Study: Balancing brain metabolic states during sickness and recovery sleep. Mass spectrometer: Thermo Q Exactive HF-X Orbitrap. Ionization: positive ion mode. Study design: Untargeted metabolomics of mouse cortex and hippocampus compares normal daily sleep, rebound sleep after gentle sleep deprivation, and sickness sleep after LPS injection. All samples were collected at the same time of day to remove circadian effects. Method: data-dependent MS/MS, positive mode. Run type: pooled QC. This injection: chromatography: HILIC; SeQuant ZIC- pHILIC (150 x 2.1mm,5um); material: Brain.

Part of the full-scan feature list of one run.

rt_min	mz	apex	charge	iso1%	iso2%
15.87	410.881	6.1e5	-	-	-
15.87	560.810	5.9e5	-	-	-
15.87	516.846	4.2e5	-	-	-
15.87	476.827	3.7e5	-	-	-
15.87	600.828	3.3e5	-	-	-
15.87	432.863	3.3e5	-	-	-
15.88	498.809	5.1e5	-	-	-
15.88	684.810	5.0e5	-	-	-
15.88	538.828	4.7e5	-	-	-
15.88	538.802	4.5e5	-	-	-
15.88	622.810	4.4e5	-	-	-
15.88	706.792	3.2e5	-	-	-
15.90	370.863	5.7e5	-	-	-
15.90	494.864	5.6e5	-	-	-
15.90	644.792	5.4e5	-	-	-
15.90	578.846	4.8e5	-	-	-
15.90	604.773	4.1e5	-	-	-
15.91	217.107	2.4e6	-	-	-
15.91	666.774	6.0e5	-	-	-
15.91	688.756	4.7e5	-	-	-
15.91	582.791	4.2e5	-	-	-
15.91	647.837	3.4e5	-	-	-
15.93	454.845	4.3e5	-	-	-
15.93	472.828	3.9e5	-	-	-
15.94	700.819	4.3e5	-	-	-
15.97	674.838	5.3e5	1	22	-
15.97	212.033	4.5e5	-	-	-
15.97	601.847	4.4e5	-	-	-
15.97	727.820	3.5e5	-	-	-
15.97	696.820	3.3e5	-	-	-
15.98	208.938	4.1e6	-	-	-
15.98	128.941	1.7e6	-	-	-
15.98	530.828	1.0e6	-	-	-
15.98	261.961	9.4e5	-	-	-
15.98	716.829	8.3e5	-	-	-
15.98	314.902	6.6e5	-	-	-
15.98	720.774	4.2e5	-	-	-
15.98	147.998	4.0e5	-	-	-
16.00	296.918	4.0e6	-	-	-
16.00	318.900	3.8e6	-	-	-
